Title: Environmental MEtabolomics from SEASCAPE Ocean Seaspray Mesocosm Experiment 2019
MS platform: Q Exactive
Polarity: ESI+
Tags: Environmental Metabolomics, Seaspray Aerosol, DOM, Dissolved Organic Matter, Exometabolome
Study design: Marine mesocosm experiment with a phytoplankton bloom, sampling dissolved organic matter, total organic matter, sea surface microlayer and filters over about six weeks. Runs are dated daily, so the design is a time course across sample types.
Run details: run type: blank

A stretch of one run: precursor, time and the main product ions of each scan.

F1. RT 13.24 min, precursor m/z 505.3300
505.3331 100
504.3214 29

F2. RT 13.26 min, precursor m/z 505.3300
505.3334 100
504.3219 35

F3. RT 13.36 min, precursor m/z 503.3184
503.3181 100

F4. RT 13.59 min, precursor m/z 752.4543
752.4537 100
670.9642 2
446.3092 2
386.0453 2
305.1572 13
287.1447 5
200.7893 2
173.8053 2
109.0701 2
60.9727 2

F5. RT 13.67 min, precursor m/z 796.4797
796.4795 100
698.2300 1
350.1850 2
349.1825 12
332.1739 2
331.1717 6
289.8256 1
224.0570 1
205.0218 1
151.1192 1

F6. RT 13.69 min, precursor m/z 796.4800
796.4805 100
646.7712 1
582.7749 1
432.8916 1
404.2004 1
350.1870 2
349.1830 14
331.1723 6
329.3074 1
70.0992 1

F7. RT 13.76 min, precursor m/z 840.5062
840.5062 100
832.5775 1
631.6329 1
606.4321 1
554.5715 1
509.5588 1
394.2122 2
393.2085 13
376.2019 2
375.1984 9

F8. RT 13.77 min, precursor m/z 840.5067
840.5063 100
745.0158 1
714.9311 1
394.2105 2
393.2086 13
376.2018 1
375.1979 8
280.8220 1
173.1561 1
121.0845 1

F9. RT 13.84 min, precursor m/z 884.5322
884.5322 100
818.2205 1
770.3892 1
586.1799 1
438.2371 2
437.2350 12
420.2283 2
419.2250 9
162.9340 1
133.0853 1

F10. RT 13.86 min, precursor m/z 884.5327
884.5335 100
708.3898 1
581.5217 1
471.9034 1
438.2387 2
437.2346 10
419.2253 7
340.3328 1
208.0452 1
152.0167 1

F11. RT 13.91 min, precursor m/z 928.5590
928.5580 100
681.5870 1
660.4989 1
577.6355 1
482.2591 3
481.2607 10
464.2515 2
463.2498 9
374.8810 1
167.0780 1

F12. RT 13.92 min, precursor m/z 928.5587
928.5583 100
819.2507 1
738.2193 1
689.6299 1
482.2601 3
481.2601 10
464.2534 2
463.2504 10
375.1974 1
150.8563 1
